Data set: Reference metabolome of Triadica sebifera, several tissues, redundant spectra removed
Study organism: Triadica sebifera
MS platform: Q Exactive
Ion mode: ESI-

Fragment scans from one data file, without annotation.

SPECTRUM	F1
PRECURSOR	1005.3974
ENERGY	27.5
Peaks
123.0077[14];
125.0234[30];
151.0027[10];
168.0056[12];
169.0134[41];
211.0242[48];
271.0459[73];
331.0671[21];
483.1870[100];
521.2028[36]
//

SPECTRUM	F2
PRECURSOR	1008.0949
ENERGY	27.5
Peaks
189.0183[9];
245.0086[13];
270.9882[20];
273.0041[22];
275.0201[13];
298.9830[33];
299.9896[21];
300.9987[100];
316.9934[12];
340.0091[16]
//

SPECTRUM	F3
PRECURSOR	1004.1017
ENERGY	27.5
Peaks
217.0139[17];
229.0139[13];
245.0091[21];
270.9882[19];
273.0038[26];
275.0195[15];
298.9828[21];
299.9911[56];
300.9987[100];
340.0096[22]
//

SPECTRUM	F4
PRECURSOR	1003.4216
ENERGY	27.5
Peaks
73.0282[3];
99.9246[14];
116.9275[100];
117.0183[4];
117.9276[3]
//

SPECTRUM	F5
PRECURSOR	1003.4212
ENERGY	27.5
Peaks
73.0282[3];
99.9246[15];
116.9275[100];
117.0183[5];
117.9277[4]
//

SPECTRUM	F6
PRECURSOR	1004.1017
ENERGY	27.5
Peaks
217.0139[17];
229.0139[13];
245.0091[21];
270.9882[19];
273.0038[26];
275.0195[15];
298.9828[21];
299.9911[56];
300.9987[100];
340.0096[22]
//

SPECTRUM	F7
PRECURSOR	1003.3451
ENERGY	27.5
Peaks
169.0131[7];
298.0121[10];
299.9915[21];
300.9987[9];
324.9986[20];
352.9939[7];
354.0015[61];
525.1022[11];
971.3182[10];
1003.3438[100]
//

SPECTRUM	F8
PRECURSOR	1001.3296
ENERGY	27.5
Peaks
209.1176[11];
270.9887[5];
299.9914[16];
307.1915[8];
325.2019[7];
326.9782[6];
352.9930[8];
523.0882[18];
969.3058[7];
1001.3284[100]
//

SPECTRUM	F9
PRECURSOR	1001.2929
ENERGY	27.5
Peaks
123.0077[8];
125.0234[10];
151.0027[9];
169.0133[13];
255.0297[9];
271.0250[15];
300.0274[27];
301.0348[12];
463.0883[37];
537.1976[100]
//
